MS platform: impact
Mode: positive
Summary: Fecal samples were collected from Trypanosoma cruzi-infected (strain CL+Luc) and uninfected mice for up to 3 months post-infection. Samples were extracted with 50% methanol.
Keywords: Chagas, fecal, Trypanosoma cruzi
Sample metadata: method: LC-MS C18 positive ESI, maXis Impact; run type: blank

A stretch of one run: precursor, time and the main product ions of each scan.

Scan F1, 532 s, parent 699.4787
LOW (0-4%): m/z 175.1378	696.9730	233.1789	697.2220	255.1626	697.4714	157.1083	371.2415	87.0500	291.2194	505.3427	447.2918
MID (4-15%): m/z 696.2224	696.4781	695.9706	696.7186	117.0945
TOP (50-100%): m/z 699.4790

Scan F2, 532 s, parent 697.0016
HIGH (15-50%): m/z 693.4496	186.1286	233.1779	695.2323	694.9432	467.3111	505.3409	89.0645	563.3773	157.1073	447.2916	115.0812	215.1498	488.3286
TOP (50-100%): m/z 175.1370	117.0964	695.4699	694.4464

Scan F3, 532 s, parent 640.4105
LOW (0-4%): m/z 636.9258	203.1325	638.1850	117.0970	417.2472	618.4115	638.4152	638.6850	618.9165	475.2886
MID (4-15%): m/z 87.0498	637.6819	637.4246	637.9335	617.4071	637.1906	617.9103
TOP (50-100%): m/z 640.4118

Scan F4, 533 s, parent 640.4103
LOW (0-4%): m/z 638.1865	637.1857	618.4106	636.9268	203.1330	417.2468	638.4314	588.8813	341.1967	533.3200	591.3719
MID (4-15%): m/z 637.4343	637.6836	617.4089	637.9330	617.9078
HIGH (15-50%): m/z 87.0494
TOP (50-100%): m/z 640.4107

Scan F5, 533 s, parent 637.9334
MID (4-15%): m/z 203.1306	145.0905	261.1714	175.1389	636.1585	447.2936	583.3967	467.3104	417.2422	618.4078
HIGH (15-50%): m/z 637.9353	617.4094	635.1487	635.4138	636.4052	617.9131	117.0961
TOP (50-100%): m/z 87.0494

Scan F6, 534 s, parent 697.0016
HIGH (15-50%): m/z 693.4431	157.1263	694.9495	157.1070	233.1767	694.4591	695.2277	694.4199	467.3097	583.3926	447.2949	554.3752	115.0823	87.0487	505.3333
TOP (50-100%): m/z 695.4733	175.1363	117.0959

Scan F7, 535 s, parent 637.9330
MID (4-15%): m/z 636.1501	438.2875	409.2657	467.3098	618.4143	447.2942	177.1188	417.2521
HIGH (15-50%): m/z 617.4078	637.9346	617.9097	636.4089	635.1454	635.4071	117.0957	496.3310	203.1315
TOP (50-100%): m/z 87.0491

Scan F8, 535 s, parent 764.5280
MID (4-15%): m/z 467.3106	409.2696	496.3321	438.2925	525.3563	447.2950	679.4580	380.2507	389.2526	175.1366	737.5040	505.3380	554.3767	117.0956	563.3802	525.8561	467.8125
TOP (50-100%): m/z 764.5280

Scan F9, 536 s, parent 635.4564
MID (4-15%): m/z 447.2906	525.3513	358.0673	389.2508	357.0682	203.1328	157.1254
HIGH (15-50%): m/z 117.0978	496.3344	633.4120	438.2867	467.3122	632.4125	617.4060	133.0917	175.1365
TOP (50-100%): m/z 87.0499	633.1480

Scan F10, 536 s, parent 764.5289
MID (4-15%): m/z 496.3322	438.2903	467.3090	409.2689	525.3514	380.2480	505.3353	737.5013	447.2908	186.1275	554.3752	621.4171	117.0954	679.4586	563.3782	175.1361	467.8119
TOP (50-100%): m/z 764.5277

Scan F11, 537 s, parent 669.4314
LOW (0-4%): m/z 203.1329	175.1355	647.4360	115.0786	117.0983	475.2882	417.2463	157.1276	233.1769	666.4329	647.9351	389.2478	341.1939	667.4092
MID (4-15%): m/z 87.0481	646.9296	646.4323
TOP (50-100%): m/z 669.4312

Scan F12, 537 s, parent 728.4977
LOW (0-4%): m/z 725.4517	233.1785	115.0800	447.2975	81.0371	389.2491	313.2029	186.1255	87.0485	679.4532	133.0891	475.3014	99.0854	331.2096	612.4146
MID (4-15%): m/z 117.0949	175.1367
TOP (50-100%): m/z 728.4995

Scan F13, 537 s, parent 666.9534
MID (4-15%): m/z 175.1386	475.2921	647.4343	417.2439	663.7007	261.1693	664.4199	664.9294	399.2404	533.3304	200.1242
HIGH (15-50%): m/z 646.9298	646.4308	203.1317	665.4260	117.0949	663.4474
TOP (50-100%): m/z 87.0497

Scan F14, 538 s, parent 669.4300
LOW (0-4%): m/z 203.1311	647.4348	475.2840	117.0972	591.3704	533.3260	175.1374	666.4512	417.2474	341.1972	157.1286	665.9417	667.4384	496.3229
MID (4-15%): m/z 87.0495	646.4269	646.9305
TOP (50-100%): m/z 669.4306

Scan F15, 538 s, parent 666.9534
MID (4-15%): m/z 647.4287	261.1715	117.0960	663.9473	665.4431	649.4137	665.4066	175.1346	409.2726	145.0906	137.1125
HIGH (15-50%): m/z 646.4267	646.9265	663.4475	203.1314	663.7047	664.4440
TOP (50-100%): m/z 87.0495

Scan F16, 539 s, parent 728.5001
LOW (0-4%): m/z 115.0799	186.1268	685.4637	313.2021	725.4846	389.2503	233.1783	133.0917	291.2160	99.0851	679.4651	447.2920	445.2845	621.4158	724.8135
MID (4-15%): m/z 117.0952	175.1361
TOP (50-100%): m/z 728.4985

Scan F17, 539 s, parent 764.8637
MID (4-15%): m/z 409.2691	737.5001	438.2892	525.3513	679.4588	447.2950	505.3340	563.3763	389.2528	117.0956	380.2473	554.3735	621.4203	351.2270	583.3961
HIGH (15-50%): m/z 467.3114	496.3329
TOP (50-100%): m/z 764.8623

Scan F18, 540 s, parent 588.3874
LOW (0-4%): m/z 566.3896	585.8753	586.3759	585.3804	295.1909	99.0890	586.3484
MID (4-15%): m/z 565.3847	157.1271	565.8854
TOP (50-100%): m/z 588.3875

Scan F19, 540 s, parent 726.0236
HIGH (15-50%): m/z 133.0917	115.0800	685.4655	87.0488	570.3757	723.4695	621.4219	619.4006	724.4760	439.2825	255.1572	483.3120	657.9314
TOP (50-100%): m/z 175.1376	117.0941	233.1776	722.4848	447.2897

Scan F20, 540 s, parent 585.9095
HIGH (15-50%): m/z 415.2866	519.2602	99.0861	567.3633
TOP (50-100%): m/z 583.3828	157.1274	565.3870	584.3721	582.8694	582.3686	565.8729	583.8855

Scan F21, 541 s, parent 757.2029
HIGH (15-50%): m/z 554.3784	380.2480
TOP (50-100%): m/z 117.0962	175.1373	447.2940	233.1776	505.3364	438.2887	467.3136	409.2693	496.3341	525.3492	389.2535	679.4608	563.3760	737.5005	186.1275	157.1262

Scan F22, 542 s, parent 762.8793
HIGH (15-50%): m/z 621.4183	175.1369	389.2539	99.0851	525.3524	554.3740	583.3963
TOP (50-100%): m/z 496.3308	467.3109	737.5016	438.2899	409.2716	679.4624	447.2928	380.2475	117.0960	563.3773	438.7915

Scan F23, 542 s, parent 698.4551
LOW (0-4%): m/z 695.4738	675.4443	695.7166	675.9570	203.1309	695.2360	417.2466	117.0958	175.1385	261.1694	696.4153	676.9507
MID (4-15%): m/z 696.2185	87.0493	696.4704	695.9693	696.7217
TOP (50-100%): m/z 698.4529

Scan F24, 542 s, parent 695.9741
MID (4-15%): m/z 675.9487	693.4398	694.4504	117.0947	417.2479	475.2988	200.1244	468.3034	409.2621	99.0854	115.0812
HIGH (15-50%): m/z 203.1322	675.4555	175.1363	261.1720	496.3340
TOP (50-100%): m/z 87.0493	695.9689

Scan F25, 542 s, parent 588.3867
LOW (0-4%): m/z 586.3627	252.8903
MID (4-15%): m/z 565.3860	565.8867	585.3940	157.1258	585.8643	519.2579
TOP (50-100%): m/z 588.3857

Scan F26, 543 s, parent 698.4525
LOW (0-4%): m/z 675.4538	695.4850	675.9492	695.7245	261.1740	475.2941	203.1322	649.3981	417.2486	341.1951	533.3254	355.0728
MID (4-15%): m/z 87.0489	696.2207	696.4712	695.9687	696.7235
TOP (50-100%): m/z 698.4531

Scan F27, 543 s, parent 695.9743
MID (4-15%): m/z 261.1743	583.3978	417.2471	554.3757	175.1385	693.4513	319.2135	650.4175	475.3000	200.1265	525.3550	233.1749
HIGH (15-50%): m/z 675.4531	675.9512	117.0947	203.1307
TOP (50-100%): m/z 87.0489	695.9719

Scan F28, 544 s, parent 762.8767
HIGH (15-50%): m/z 389.2545
TOP (50-100%): m/z 467.3109	175.1377	447.2951	496.3318	409.2697	438.2905	737.5003	679.4624	525.3519	117.0953	621.4190	467.8140	554.3745	380.2482	496.8337	563.3793	99.0857

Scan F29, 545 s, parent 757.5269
MID (4-15%): m/z 175.1366	621.4197	409.2710	737.4991	505.3348	389.2534	554.3737	679.4548	115.0799	583.3925
HIGH (15-50%): m/z 467.3103	447.2965	438.2902	117.0957	496.3325	525.3513	563.3781
TOP (50-100%): m/z 757.5209

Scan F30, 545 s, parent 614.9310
MID (4-15%): m/z 429.2869	487.3296	588.8956	175.1376	596.8936	595.4174	612.3353	87.0506
HIGH (15-50%): m/z 612.9060	594.9041	157.1262	99.0877	613.4100	115.0794
TOP (50-100%): m/z 611.8922	611.3915	612.4012	594.4062

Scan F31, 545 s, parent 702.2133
MID (4-15%): m/z 356.0736	371.1029	225.0468	285.0122	357.0678	429.0907	360.0273	700.4649	297.0863	300.0631
HIGH (15-50%): m/z 698.4557	299.0641	699.9635	359.0294	223.0668
TOP (50-100%): m/z 698.9547	699.4550	355.0711

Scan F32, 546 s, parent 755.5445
HIGH (15-50%): m/z 621.4187	186.1279	115.0800	563.3781	737.5042	99.0847	554.3779	496.3297
TOP (50-100%): m/z 117.0968	467.3121	175.1363	447.2957	233.1787	438.2907	679.4650	525.3551	505.3364	389.2559

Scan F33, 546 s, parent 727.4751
LOW (0-4%): m/z 704.9775	704.4648	359.2040	117.0948	725.4944	417.2597	233.1800	261.1744	533.3334	175.1376	525.3524	724.4913	725.2267	457.2731	707.4497
MID (4-15%): m/z 203.1323
HIGH (15-50%): m/z 87.0491
TOP (50-100%): m/z 727.4744

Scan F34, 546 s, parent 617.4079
LOW (0-4%): m/z 117.0957	615.3842	487.3145	614.3901	595.4082	447.3057	460.3076	353.2306	505.3292	615.5866
MID (4-15%): m/z 615.6696	594.4087	157.1270	615.4178	594.9115
TOP (50-100%): m/z 617.4088

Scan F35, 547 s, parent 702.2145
MID (4-15%): m/z 371.1039	285.0111	429.0904	699.7249	357.0686	225.0452	700.4721	300.0644	675.9529
HIGH (15-50%): m/z 355.0708	698.4535	699.9644	299.0640	359.0318	223.0672	356.0736
TOP (50-100%): m/z 698.9561	699.4586

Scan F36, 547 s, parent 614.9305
MID (4-15%): m/z 226.9556	117.0927	613.3484	588.3835
HIGH (15-50%): m/z 157.1288	612.3945	594.9077	612.9066	87.0501	594.4039
TOP (50-100%): m/z 611.8937	611.3890

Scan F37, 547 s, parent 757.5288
HIGH (15-50%): m/z 467.3114	438.2896	447.2957	117.0964	505.3361	175.1373	409.2672	496.3340	679.4580	563.3810	737.5033	389.2509	525.3548	621.4191	233.1768	186.1279	554.3741
TOP (50-100%): m/z 757.5175

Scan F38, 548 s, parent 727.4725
LOW (0-4%): m/z 704.4714	704.9714	203.1315	200.1249	725.4931	705.4719	261.1722	81.0372	145.0913	341.1958	175.1350	117.0958	417.2496	475.2924	649.4179	707.4528
MID (4-15%): m/z 87.0490
TOP (50-100%): m/z 727.4733

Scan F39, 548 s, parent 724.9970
MID (4-15%): m/z 722.4866	117.0950	261.1720	707.4666	685.4572	175.1411	200.1258	115.0803	417.2523
HIGH (15-50%): m/z 722.2387	203.1319	704.4692	704.9723	721.2374
TOP (50-100%): m/z 87.0489	721.7396	721.4893	721.9932

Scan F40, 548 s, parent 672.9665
MID (4-15%): m/z 554.3782	117.0954	447.2974	108.0917	389.2614	646.9253
HIGH (15-50%): m/z 670.4352	670.9489	438.2885	525.3523	175.1390	671.4510	380.2498	467.3088	409.2705	87.0493
TOP (50-100%): m/z 669.9338	669.4309

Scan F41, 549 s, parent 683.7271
MID (4-15%): m/z 554.3693	467.8094	612.4119	679.4506	533.3532	233.1791	467.3093
HIGH (15-50%): m/z 681.4591	681.2167	496.3292	525.3525	117.0936	447.2907	681.7090	175.1382
TOP (50-100%): m/z 680.7215	680.9697	680.4629

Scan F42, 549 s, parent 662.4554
MID (4-15%): m/z 389.2495	659.4399	99.0869	447.2950	497.3290	598.3960	81.0374	511.3372	108.0904	446.2908
HIGH (15-50%): m/z 659.6925	660.4486	157.1268	87.0505	496.3340	117.0944	175.1364
TOP (50-100%): m/z 662.4536

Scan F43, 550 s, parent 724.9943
MID (4-15%): m/z 705.4868	707.4589	685.2090	722.7469	475.2887	313.1985
HIGH (15-50%): m/z 722.2401	704.4721	203.1301	721.2417	722.4897	117.0957	175.1389	704.9789
TOP (50-100%): m/z 721.7376	87.0495	721.9916	721.4890

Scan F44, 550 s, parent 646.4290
LOW (0-4%): m/z 643.4072	115.0775	371.2416	429.2889	525.3563	99.0871	467.3125	624.4301	215.1690	487.3175	527.3593	411.2729	644.4364	175.1358
MID (4-15%): m/z 623.4224	157.1264	623.9281
TOP (50-100%): m/z 646.4297

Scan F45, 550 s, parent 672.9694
MID (4-15%): m/z 671.4374	496.3389	447.3008	389.2534	583.3928	87.0491	467.3109	424.2747	496.8329	380.2488	444.7720	482.3172
HIGH (15-50%): m/z 670.4391	554.3727	117.0950	670.9534
TOP (50-100%): m/z 669.9359	669.4319

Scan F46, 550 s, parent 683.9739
MID (4-15%): m/z 496.3357
HIGH (15-50%): m/z 681.4729	117.0960	380.2491	409.2733	467.3102	554.3668	681.4313	233.1773	679.4592	389.2538	646.4249	681.7159	505.3318
TOP (50-100%): m/z 680.7228	680.9697	680.4651	681.2203

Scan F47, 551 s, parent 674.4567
MID (4-15%): m/z 670.9371	389.2540	438.7901	525.3504	496.8350	175.1378	467.3115	117.0955	563.3766	351.2308	511.3374
HIGH (15-50%): m/z 438.2913	447.2966	409.2674	554.3760	380.2538	496.3304
TOP (50-100%): m/z 674.4573

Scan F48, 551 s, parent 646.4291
LOW (0-4%): m/z 99.0861	624.4309	87.0505	380.2534	594.3994	186.1281	371.2416	643.9179	115.0781	410.2626	496.3498	438.2980	342.2318	422.8219
MID (4-15%): m/z 623.4306	157.1252	623.9261
TOP (50-100%): m/z 646.4295

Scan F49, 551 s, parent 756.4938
MID (4-15%): m/z 87.0498	117.0956	438.2908	447.2934	175.1362	737.5001	505.3381	621.4240	496.3346	467.3121	115.0798	563.3805	389.2545	157.1280	409.2707	554.3766	754.5132
TOP (50-100%): m/z 756.4962

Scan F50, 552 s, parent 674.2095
MID (4-15%): m/z 670.4481	467.3124	409.2719	554.3713	117.0958	447.2913	505.3353	389.2534	496.8300	512.3260	525.3515	554.8777	380.2469	438.2925	496.3315	186.1299
HIGH (15-50%): m/z 175.1379
TOP (50-100%): m/z 674.2091

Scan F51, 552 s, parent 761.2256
HIGH (15-50%): m/z 409.2701	496.3327	621.4235	447.2957	525.3524	117.0959	563.3801	737.5037	380.2498	554.3735	389.2567	758.5082	525.8577	679.4614
TOP (50-100%): m/z 757.5002	758.0084	438.2907	467.3109

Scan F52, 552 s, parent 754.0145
MID (4-15%): m/z 108.0919	145.0910
HIGH (15-50%): m/z 117.0956	203.1321	447.2943	496.3363	389.2514	467.3123	438.2896	175.1372	505.3348	563.3783	733.4918	233.1782	380.2498	525.3503	679.4568
TOP (50-100%): m/z 87.0494

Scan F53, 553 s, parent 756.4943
LOW (0-4%): m/z 233.1782	754.5098	754.7560	380.2463	438.7979
MID (4-15%): m/z 117.0956	505.3351	621.4207	679.4600	157.1254	563.3723	447.2935	175.1382	496.3307	737.5051	389.2531
HIGH (15-50%): m/z 87.0494
TOP (50-100%): m/z 756.4965

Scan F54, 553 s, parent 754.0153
HIGH (15-50%): m/z 203.1314	175.1366	496.3286	409.2679	525.3525	737.5010	447.2920	505.3354	438.2896	563.3726	754.0147	157.1268	380.2521	467.3137	233.1786	733.9920
TOP (50-100%): m/z 87.0495	117.0944

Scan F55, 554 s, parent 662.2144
TOP (50-100%): m/z 117.0953	525.3567	659.4525	489.3258	175.1371	482.3206	535.3530	115.0798	641.9380	467.8113	431.2768	233.1825	351.2247	584.3957	496.8343	612.9109	99.0878	658.7678

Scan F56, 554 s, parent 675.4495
MID (4-15%): m/z 117.0957	157.1269	496.3307	438.2926	652.4445	525.3508	389.2533	99.0847	554.8716	409.2744	554.3738	612.4162	467.3100	525.8598	467.8108
HIGH (15-50%): m/z 673.7115	673.4623
TOP (50-100%): m/z 675.4521

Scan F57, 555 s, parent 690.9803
MID (4-15%): m/z 688.9667	688.7216	157.1251	688.4735	674.4577	689.2261	673.9464	117.0952	438.2993	674.2000	233.1799	447.2947	371.2471	673.7153	554.8742	380.2509
HIGH (15-50%): m/z 689.4493
TOP (50-100%): m/z 690.9771

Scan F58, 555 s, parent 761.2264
HIGH (15-50%): m/z 409.2702	117.0955	737.5026	467.8134	525.3541	621.4166	679.4619	438.7935	380.2507	554.3727	496.8363	389.2527
TOP (50-100%): m/z 757.4979	758.0032	438.2901	467.3084	496.3340	447.2946

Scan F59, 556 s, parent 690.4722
MID (4-15%): m/z 688.4587	674.2008	157.1261	674.4586	525.3474	467.3093	673.9629	115.0798	496.3320	583.3859	447.2892	175.1372	673.7027	674.6981	371.2407	393.2070
HIGH (15-50%): m/z 688.7167
TOP (50-100%): m/z 690.4732

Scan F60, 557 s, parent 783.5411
MID (4-15%): m/z 117.0955	409.2687	779.8707	612.4139	496.3304	467.3083	186.1299	175.1360	621.4153	764.8605	554.3738	737.4973	765.2023	157.1266
HIGH (15-50%): m/z 87.0488	764.5300	764.1968
TOP (50-100%): m/z 783.5395

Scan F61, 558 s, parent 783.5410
MID (4-15%): m/z 409.2719	764.8611	117.0959	447.2941	380.2496	175.1344	233.1774	505.3385	438.7893	203.1326	525.3535	679.4595
HIGH (15-50%): m/z 87.0492	764.5308	764.1984	467.3101	438.2905
TOP (50-100%): m/z 783.5396

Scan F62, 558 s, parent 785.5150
LOW (0-4%): m/z 554.8827	525.3567	438.2867	496.3303	467.8139	389.2480
MID (4-15%): m/z 87.0489	764.5265	783.1919	764.1951	782.8577	467.3102	203.1314	764.8642	496.8322
TOP (50-100%): m/z 785.5142	783.8763	783.5399

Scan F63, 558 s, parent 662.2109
HIGH (15-50%): m/z 233.1802	482.3144	117.0968
TOP (50-100%): m/z 438.2874	489.3238	460.8080	525.3535	577.3836	468.3061	487.3282	108.0914	496.8280	460.2954	438.7994	467.3133	409.2675	496.3351	554.8705

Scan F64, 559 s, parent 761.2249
HIGH (15-50%): m/z 757.4988	117.0961	525.3490	505.3376	525.8536
TOP (50-100%): m/z 438.2905	409.2702	467.3103	496.3345	554.3739	380.2488	389.2520	758.0026	496.8350	438.7914	447.2939	737.5027	583.3932

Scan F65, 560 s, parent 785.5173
LOW (0-4%): m/z 409.2700	233.1777
MID (4-15%): m/z 783.1938	87.0495	782.8541	764.5254	438.2946	203.1323	467.3097	525.3515	764.8640	496.3301	438.7944	764.1960	117.0968
TOP (50-100%): m/z 785.5158	783.8748	783.5393

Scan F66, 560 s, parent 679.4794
MID (4-15%): m/z 467.8133	496.3279	677.7039	554.3790	389.2507	447.2930	677.9521	621.4158	675.8857
HIGH (15-50%): m/z 676.9531	583.3924	438.2882	467.3059	663.2083	583.8965
TOP (50-100%): m/z 675.9493	677.4063	676.4532

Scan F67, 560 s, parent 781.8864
HIGH (15-50%): m/z 438.2933	779.8742	117.0948	467.3094	186.1286	496.3327	175.1364	203.1327	409.2715	496.8314	679.4539	355.0705	737.4973	563.3771
TOP (50-100%): m/z 779.2012	87.0496	779.5408	778.8710

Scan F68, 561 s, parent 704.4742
LOW (0-4%): m/z 684.9660	115.0793	99.0862	702.9705
MID (4-15%): m/z 157.1273	175.1364	117.0957	496.3298	371.2482	438.2919	226.9543	681.4719	215.1671	233.1789	685.2118	540.3734	641.4352
TOP (50-100%): m/z 704.4706

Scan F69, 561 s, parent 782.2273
HIGH (15-50%): m/z 447.2953	778.8691	467.3120	203.1330	779.8698	380.2480	409.2677	764.1893	679.4623	175.1368	389.2530	467.8182	496.8350	233.1783
TOP (50-100%): m/z 779.5363	779.2056	87.0489	117.0962

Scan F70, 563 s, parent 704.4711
LOW (0-4%): m/z 496.3320	175.1365	438.2970	99.0856	429.2849	81.0356	371.2390	233.1747	389.2598	684.4634	108.0898
MID (4-15%): m/z 157.1268	117.0962	685.2128	525.3477	215.1685	681.4764
TOP (50-100%): m/z 704.4707

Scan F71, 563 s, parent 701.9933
MID (4-15%): m/z 226.9544	681.4711	99.0850	117.0950	460.3082	681.9658	115.0820	505.3392	409.2668
HIGH (15-50%): m/z 698.4523	698.9617	700.2175	699.2344	157.1271	700.4742
TOP (50-100%): m/z 699.7245	699.4705	699.9775

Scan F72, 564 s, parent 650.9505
HIGH (15-50%): m/z 525.3517	117.0938	648.1738	648.7736	410.2620	555.3694	649.1089	621.4218	583.8997	648.7054	496.3362	389.2579	505.3286
TOP (50-100%): m/z 647.4304	648.4408	649.4268	647.9305	467.3119

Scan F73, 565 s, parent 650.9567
HIGH (15-50%): m/z 117.0963	648.7758	647.9366	381.2378	467.8161	438.7904	87.0495	157.1285	496.8389	584.3929	505.3341	526.3447	612.4103	467.3084
TOP (50-100%): m/z 648.4380	647.4373	649.4282	648.1976

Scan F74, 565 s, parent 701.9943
MID (4-15%): m/z 389.2523	226.9576	87.0510	684.9769	684.7178	467.8115	410.2652	482.3167	447.2911
HIGH (15-50%): m/z 698.4518	698.9605	700.2285	699.2264	700.4795	157.1277
TOP (50-100%): m/z 699.7280	699.4791	699.9763
